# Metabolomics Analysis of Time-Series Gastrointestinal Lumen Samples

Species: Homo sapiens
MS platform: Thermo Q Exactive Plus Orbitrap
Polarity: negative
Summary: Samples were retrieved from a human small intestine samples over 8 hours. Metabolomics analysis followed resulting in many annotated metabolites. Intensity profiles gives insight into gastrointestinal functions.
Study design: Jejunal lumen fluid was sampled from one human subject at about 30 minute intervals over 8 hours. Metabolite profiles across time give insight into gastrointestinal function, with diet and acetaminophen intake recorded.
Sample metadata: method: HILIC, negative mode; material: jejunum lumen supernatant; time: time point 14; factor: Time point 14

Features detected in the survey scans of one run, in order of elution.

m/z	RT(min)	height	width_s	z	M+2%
75.0072	9.18	1.9e5	18	-	-
258.1814	9.18	1.1e5	3	-	-
609.1872	9.18	9.5e4	2	1	-
459.1342	9.18	7.9e4	3	1	-
89.0228	9.19	3.4e5	2	-	-
87.0072	9.19	9.8e4	35	-	-
485.1496	9.19	8.0e4	3	1	-
331.1249	9.21	1.8e5	2	1	-
233.0766	9.23	2.5e5	3	1	3
179.0459	9.23	7.5e4	12	-	-
203.0661	9.24	4.5e5	5	1	4
247.0926	9.24	4.0e5	3	1	-
370.1719	9.25	8.3e4	4	-	-
311.0974	9.25	1.0e5	23	-	-
185.0554	9.26	1.5e5	4	1	-
132.8663	9.27	1.9e5	3	-	-
259.0426	9.27	1.3e5	7	-	-
101.0228	9.27	1.2e5	27	-	-
316.1250	9.27	7.7e4	3	-	-
161.0552	9.27	1.9e5	1	-	-
345.1404	9.29	8.0e4	3	-	-
232.0928	9.29	4.1e5	2	1	-
246.1085	9.29	1.2e5	3	-	-
303.1301	9.29	1.2e5	2	-	-
131.0447	9.29	1.1e5	2	-	-
113.0228	9.29	9.5e4	18	-	-
533.1712	9.29	8.5e4	4	1	-
132.8663	9.30	1.7e5	3	-	-
274.1036	9.32	1.1e5	3	-	-
202.0821	9.32	1.8e5	3	1	-
75.0072	9.32	1.6e5	6	-	-
131.0334	9.32	1.2e5	13	-	-
61.0186	9.33	4.9e5	3	-	-
683.2238	9.33	4.6e5	3	1	6
61.0196	9.33	1.6e5	3	-	-
697.2018	9.33	1.6e5	4	1	14
137.2912	9.33	1.5e5	3	-	-
61.1301	9.33	1.0e5	3	-	-
566.1558	9.33	1.0e5	2	1	-
87.0071	9.33	9.4e4	45	-	-
137.2946	9.33	7.7e4	3	-	-
177.0391	9.34	4.3e5	23	-	-
191.0186	9.34	3.9e5	17	-	-
100.9320	9.34	2.6e5	16	-	-
236.0224	9.34	1.9e5	5	1	-
209.0655	9.34	1.5e5	39	-	-
163.0234	9.34	1.3e5	26	-	-
350.0871	9.34	7.4e4	20	-	-
275.0877	9.34	3.3e5	3	1	-
189.0505	9.34	1.2e5	4	-	-
205.0342	9.34	1.2e5	51	-	-
361.1354	9.35	8.3e4	3	-	-
188.0665	9.35	7.7e4	3	-	-
639.2190	9.35	3.3e5	3	1	8
617.1532	9.35	1.3e5	5	1	-
132.0286	9.35	1.2e5	3	-	-
203.0185	9.36	5.7e5	3	1	-
363.1512	9.36	2.9e5	3	1	-
134.0412	9.37	1.8e5	14	-	-
446.1879	9.38	2.9e5	2	1	-
259.0426	9.38	1.3e5	4	-	-
365.1076	9.38	1.1e5	7	1	-
349.0933	9.38	8.8e4	4	-	-
385.0980	9.38	7.8e4	14	1	-
132.0287	9.38	2.2e5	3	-	-
91.0576	9.38	1.9e5	10	-	-
503.2094	9.38	1.6e5	2	1	-
233.0767	9.39	3.6e5	3	1	2
112.9840	9.40	3.4e5	6	-	-
89.0229	9.40	2.7e5	3	-	-
607.2078	9.40	4.9e5	3	1	7
415.1445	9.40	4.8e5	3	1	-
551.2007	9.40	2.5e5	3	1	-
451.1212	9.40	1.8e5	3	1	33
529.1371	9.40	1.3e5	2	1	-
595.2077	9.40	9.2e4	3	-	-
191.0043	9.41	1.0e5	5	-	-
232.0928	9.42	6.1e5	3	1	-
260.0879	9.42	5.1e5	2	1	-
112.9840	9.42	3.2e5	2	-	-
202.0820	9.42	2.1e5	3	1	-
161.0553	9.42	1.9e5	3	-	-
327.0923	9.42	1.7e5	15	-	-
191.1008	9.42	1.0e5	5	-	-
133.0127	9.44	1.7e5	18	-	-
695.2239	9.45	5.6e5	3	1	9
61.0186	9.45	1.9e5	3	-	-
96.9680	9.45	1.7e5	2	-	-
303.1300	9.45	1.1e5	4	-	-
683.2238	9.45	1.0e5	3	1	-
331.9831	9.45	4.2e5	16	1	-
273.1197	9.45	3.9e5	2	1	-
545.1498	9.45	3.9e5	16	1	7
639.2177	9.45	2.2e5	4	-	-
539.1370	9.45	2.1e5	4	1	32
89.0228	9.46	3.2e5	4	-	-
303.1188	9.46	1.1e5	2	-	-
617.1532	9.46	7.6e4	4	1	-
387.1133	9.47	1.2e5	3	1	-
319.1248	9.47	1.0e5	3	-	-
112.9840	9.48	3.7e5	2	-	-
191.0073	9.48	1.5e5	8	-	-
191.0629	9.48	1.0e5	9	-	-
601.1374	9.48	9.7e4	4	1	-
149.0440	9.48	2.7e5	11	-	-
96.9680	9.49	4.0e5	2	-	-
89.0228	9.49	2.9e5	3	-	-
274.1037	9.49	2.1e5	2	1	-
219.0611	9.49	2.3e5	3	1	-
191.1041	9.49	1.6e5	3	-	-
96.9680	9.50	4.4e5	8	-	-
233.0767	9.50	2.9e5	3	1	-
132.8663	9.50	1.6e5	2	-	-
191.1015	9.50	1.6e5	4	-	-
349.0933	9.50	9.3e4	5	1	-
379.1041	9.50	8.7e4	6	-	-
317.1091	9.50	8.6e4	7	-	-
391.1040	9.50	8.3e4	9	-	-
289.0321	9.51	2.3e5	6	1	-
259.0427	9.51	2.1e5	6	-	-
78.9575	9.51	1.7e5	11	-	-
191.0051	9.51	1.6e5	2	-	-
239.0763	9.51	1.3e5	23	-	-
308.0980	9.51	1.2e5	6	-	-
353.1071	9.51	1.1e5	9	1	-
289.1145	9.51	1.4e5	3	1	-
246.0722	9.51	8.1e4	4	-	-
232.0928	9.52	3.3e5	3	1	-
112.9840	9.52	3.8e5	5	1	-
89.0228	9.53	3.5e5	6	-	-
132.8663	9.53	1.5e5	4	-	-
188.0665	9.54	4.8e5	2	1	-
259.1040	9.54	1.6e5	2	-	-
302.1096	9.54	7.6e4	2	-	-
420.1726	9.55	7.9e4	2	-	-
112.9841	9.56	3.5e5	3	-	-
191.1040	9.56	1.7e5	3	-	-
290.0985	9.56	8.7e4	6	-	-
503.1604	9.57	5.0e5	2	1	5
601.1376	9.57	1.1e5	3	1	-
404.1775	9.57	7.4e4	2	-	-
539.1371	9.58	2.8e5	2	1	31
639.2181	9.58	1.1e5	2	1	-
617.1535	9.58	8.4e4	2	1	-
131.0810	9.58	3.9e5	1	-	-
191.1018	9.59	1.9e5	3	-	-
179.1406	9.59	2.1e5	3	-	-
261.0720	9.59	9.7e4	3	-	-
174.1000	9.60	1.4e5	3	-	-
138.1250	9.60	1.3e5	3	-	-
255.1089	9.60	1.2e5	2	-	-
347.2150	9.60	1.2e5	3	1	23
351.1559	9.60	1.1e5	3	-	-
346.1246	9.60	1.1e5	3	-	-
241.0909	9.60	1.7e5	3	-	-
171.0398	9.60	1.3e5	4	-	-
156.0763	9.60	9.8e4	3	-	-
405.1002	9.61	2.5e5	3	1	-
260.0880	9.61	1.4e5	2	-	-
158.0858	9.61	8.8e4	5	-	-
533.1710	9.62	1.0e5	2	-	-
359.1311	9.62	1.0e5	2	-	-
677.2720	9.63	2.2e5	2	1	13
355.0867	9.63	1.1e5	2	-	-
241.0108	9.63	8.4e4	2	-	-
683.2237	9.64	1.1e5	3	1	-
601.1375	9.64	7.5e4	4	-	-
539.1370	9.64	2.1e5	3	1	33
61.0186	9.64	1.8e5	2	-	-
100.9320	9.64	1.6e5	15	-	-
617.1533	9.64	1.0e5	3	1	-
639.2197	9.65	1.2e5	3	1	-
346.1358	9.65	7.9e4	3	-	-
245.0881	9.66	1.9e5	2	1	-
211.0826	9.66	9.3e4	3	-	-
248.0879	9.67	1.4e5	2	-	-
165.0390	9.67	5.2e5	26	-	-
153.1470	9.67	3.2e5	3	1	-
149.0440	9.67	2.5e5	7	-	-
96.9680	9.67	2.3e5	2	-	-
319.1249	9.67	1.2e5	2	-	-
387.1619	9.67	1.2e5	2	-	-
351.1559	9.67	8.4e4	3	-	-
213.0844	9.68	9.7e4	3	-	-
376.1463	9.68	9.3e4	2	-	-
334.1248	9.68	7.5e4	2	-	-
89.0228	9.69	3.2e5	7	-	-
406.1567	9.69	8.1e4	2	-	-
225.0982	9.70	2.4e5	3	1	-
347.1194	9.70	9.8e4	3	-	-
112.9840	9.70	3.8e5	4	-	-
275.0989	9.70	3.6e5	2	1	-
320.1089	9.70	2.0e5	3	1	-
405.1003	9.71	2.9e5	8	1	-
191.0074	9.71	2.0e5	7	-	-
133.0936	9.71	1.6e5	2	-	-
391.1039	9.71	1.1e5	7	1	22
289.0320	9.71	8.2e4	8	-	-
258.0375	9.72	1.4e5	2	-	-
191.0415	9.73	9.6e4	30	-	-
499.1292	9.73	2.4e5	3	1	-
404.1411	9.73	9.2e4	2	-	-
65.0130	9.73	8.2e4	17	-	-
201.0503	9.74	1.3e5	3	-	-
219.0610	9.74	1.2e5	3	-	-
191.1003	9.74	1.1e5	1	-	-
478.1778	9.74	9.2e4	2	1	-
135.0283	9.76	5.1e5	2	-	-
95.7793	9.76	8.2e4	25	-	-
191.0466	9.76	2.6e5	24	-	-
372.1216	9.76	7.4e4	9	1	-
112.9840	9.77	3.7e5	3	-	-
191.0039	9.77	1.4e5	1	-	-
331.9831	9.78	3.9e5	23	-	-
216.1343	9.78	8.3e4	2	1	-
241.0933	9.79	7.6e4	2	-	-
665.2133	9.80	5.7e5	2	1	9
135.0283	9.80	4.8e5	6	-	-
545.1498	9.80	3.0e5	28	1	-
857.2771	9.80	1.6e5	2	1	12
701.1891	9.80	8.8e4	3	1	31
89.0228	9.81	3.1e5	6	-	-
132.8663	9.81	1.2e5	7	-	-
112.9840	9.82	3.4e5	2	1	-
246.1450	9.83	1.8e5	4	1	-
377.0845	9.83	1.7e5	2	1	35
132.8663	9.83	1.4e5	2	-	-
455.1006	9.83	9.1e4	2	1	-
211.0825	9.84	1.0e5	3	-	-
282.1198	9.84	7.4e4	3	-	-
135.0475	9.84	4.7e5	3	-	-
102.9319	9.84	1.4e5	5	-	-
292.9803	9.84	9.9e4	4	-	-
146.9218	9.85	2.4e5	5	-	-
192.9275	9.85	1.8e5	4	-	-
191.0092	9.85	1.1e5	1	-	-
148.9173	9.85	9.1e4	5	-	-
317.1456	9.86	1.2e5	6	1	-
191.0051	9.87	1.9e5	6	-	-
132.8663	9.87	1.3e5	2	-	-
857.2769	9.88	1.2e5	3	1	-
665.2133	9.89	1.9e5	3	1	-
135.0283	9.90	4.5e5	2	-	-
132.8663	9.90	1.6e5	4	-	-
275.1240	9.90	9.6e4	2	1	-
202.1185	9.90	8.6e4	3	-	-
241.0933	9.90	7.6e4	3	-	-
116.0238	9.90	8.3e4	21	-	-
191.0085	9.91	1.4e5	3	1	-
274.1401	9.91	8.7e4	3	-	-
96.9680	9.93	1.6e5	4	-	-
89.0228	9.93	2.8e5	3	-	-
191.1055	9.93	1.5e5	5	-	-
112.9840	9.94	3.9e5	7	-	-
405.1002	9.94	4.3e5	9	1	4
135.0283	9.94	4.2e5	3	-	-
259.0427	9.94	3.2e5	10	-	-
191.1020	9.95	1.8e5	9	-	-
665.2134	9.95	1.9e5	3	1	9
232.1293	9.96	1.0e5	3	-	-
101.0228	9.96	9.7e4	33	-	-
132.8663	9.97	1.3e5	1	-	-
711.2191	9.98	4.1e5	2	1	9
857.2765	9.98	8.7e4	3	1	-
135.0283	9.98	3.6e5	5	-	-
112.9840	9.99	3.7e5	6	-	-
96.9680	10.01	1.4e5	6	-	-
243.0407	10.01	2.7e5	4	-	-
96.9585	10.02	1.4e5	3	-	-
239.0156	10.04	3.9e5	3	1	10
311.0046	10.05	1.1e5	3	-	-
135.0283	10.06	4.4e5	2	1	-
98.9543	10.06	3.4e5	2	-	-
216.9083	10.06	2.8e5	2	-	-
132.8663	10.06	1.6e5	6	-	-
391.1039	10.06	8.8e4	3	1	-
289.0227	10.06	4.9e5	2	1	-
451.0538	10.06	3.8e5	2	1	78
439.0750	10.06	1.0e5	2	-	-
293.0175	10.06	1.0e5	1	-	-
405.1171	10.06	1.0e5	3	-	-
405.0331	10.06	8.6e4	1	-	-
191.0186	10.07	4.9e5	3	1	-
133.0127	10.07	2.1e5	10	-	-
289.0321	10.07	1.0e5	6	-	-
175.0233	10.07	8.7e4	4	-	-
87.0072	10.07	8.5e4	32	-	-
357.1030	10.07	7.9e4	10	1	-
191.0073	10.08	1.6e5	2	-	-
405.1002	10.08	1.2e5	2	-	-
365.1076	10.08	9.2e4	13	-	-
665.2135	10.11	3.7e5	3	-	-
112.9840	10.11	2.7e5	3	-	-
701.1900	10.11	2.7e5	2	1	37
711.2190	10.11	1.6e5	3	1	-
70.9972	10.11	1.2e5	3	-	-
86.9922	10.12	9.5e4	3	1	12
155.9774	10.12	8.9e4	3	-	-
96.9585	10.12	4.4e5	3	-	-
386.9382	10.12	4.1e5	3	1	40
131.9829	10.12	2.4e5	3	1	-
373.0102	10.12	2.3e5	8	1	-
262.9293	10.12	1.7e5	5	-	-
116.9270	10.12	1.5e5	7	-	-
500.9185	10.12	1.2e5	3	1	46
148.9482	10.12	1.2e5	5	-	-
827.2662	10.12	1.1e5	2	1	-
666.2169	10.12	1.0e5	4	-	-
276.9529	10.12	7.8e4	3	-	-
102.9872	10.12	1.1e5	3	1	-
61.9868	10.13	9.3e4	8	-	-
173.9247	10.13	8.3e4	6	-	-
115.9886	10.14	1.2e5	2	-	-
264.9266	10.14	9.3e4	4	1	22
322.9403	10.14	1.3e5	7	1	-
246.9588	10.15	8.3e4	9	-	-
305.0356	10.16	2.6e5	15	1	-
132.8663	10.16	1.6e5	2	-	-
386.1294	10.16	9.1e4	2	-	-
376.1005	10.16	9.0e4	2	-	-
226.9649	10.16	1.4e5	9	-	-
259.0303	10.16	1.3e5	13	-	-
165.0390	10.17	3.3e5	1	-	-
132.8663	10.19	1.6e5	2	-	-
165.0390	10.20	4.7e5	2	-	-
132.8663	10.21	1.8e5	1	-	-
160.8405	10.21	8.5e4	5	-	-
75.0072	10.21	9.3e4	2	-	-
191.1025	10.23	9.4e4	5	-	-
549.1659	10.24	3.4e5	2	1	6
695.2240	10.24	1.7e5	2	1	11
96.9680	10.24	1.1e5	4	-	-
539.1371	10.24	1.9e5	2	1	32
96.9680	10.26	9.9e4	2	-	-
89.0228	10.27	2.6e5	4	-	-
75.0072	10.29	9.7e4	6	-	-
96.9680	10.30	1.1e5	3	-	-
469.2024	10.30	3.1e5	3	1	4
89.0228	10.30	2.6e5	1	-	-
135.0475	10.30	1.4e5	28	-	-
191.1053	10.31	8.7e4	3	1	-
191.0082	10.31	8.6e4	2	1	-
191.0058	10.32	1.0e5	9	1	-
365.1077	10.32	8.1e4	26	-	-
116.0238	10.33	9.1e4	12	-	-
96.9680	10.33	1.2e5	3	-	-
89.0228	10.35	2.5e5	4	-	-
357.1029	10.36	7.8e4	19	-	-
598.1845	10.36	2.3e5	2	2	-
146.9371	10.36	2.2e5	13	-	-
75.0072	10.37	1.1e5	10	-	-
96.9680	10.39	1.0e5	2	-	-
191.1023	10.39	9.4e4	2	-	-
170.8318	10.39	9.4e4	8	-	-
316.9278	10.39	7.5e4	8	1	61
405.1002	10.40	5.5e5	11	1	-
162.8376	10.40	8.4e4	3	-	-
146.9371	10.41	2.3e5	2	1	-
191.0451	10.41	9.4e4	11	-	-
89.0228	10.42	2.8e5	6	-	-
290.9801	10.42	8.3e4	77	-	-
679.2109	10.42	2.8e5	2	2	-
132.8663	10.42	2.5e5	13	-	-
196.0531	10.42	2.5e5	40	1	-
656.2078	10.42	2.0e5	2	1	-
191.0459	10.42	1.1e5	9	-	-
101.0228	10.42	8.7e4	11	-	-
146.9371	10.44	2.3e5	2	-	-
321.0130	10.44	2.2e5	28	-	-
288.9357	10.45	1.1e5	9	1	16
191.0465	10.45	8.2e4	9	-	-
101.0228	10.46	7.9e4	4	1	-
259.0427	10.46	4.2e5	46	-	-
656.7098	10.46	1.0e5	3	-	-
65.0130	10.47	8.1e4	21	-	-
372.9004	10.47	7.9e4	40	-	-
178.9476	10.47	1.2e5	20	-	-
146.9371	10.48	2.8e5	3	-	-
304.9132	10.49	3.5e5	28	1	-
102.9472	10.49	1.1e5	3	-	-
158.9771	10.50	4.6e5	7	-	-
116.0239	10.50	8.0e4	11	-	-
146.9597	10.51	2.2e5	6	-	-
737.2351	10.51	1.4e5	3	2	-
760.2377	10.51	1.0e5	2	2	-
89.0229	10.52	2.7e5	4	-	-
102.9472	10.52	1.1e5	2	-	-
96.9680	10.54	9.1e4	5	-	-
75.0072	10.54	1.0e5	7	-	-
102.9472	10.56	1.4e5	2	-	-
146.9371	10.57	3.5e5	5	-	-
96.9680	10.57	1.0e5	2	-	-
101.0228	10.57	7.8e4	8	-	-
102.9472	10.60	1.5e5	2	-	-
146.9371	10.61	3.6e5	3	-	-
89.0228	10.62	2.7e5	3	-	-
132.8663	10.62	2.9e5	6	-	-
165.0390	10.63	6.1e5	1	-	-
146.9371	10.63	3.8e5	1	-	-
132.8663	10.63	3.4e5	1	-	-
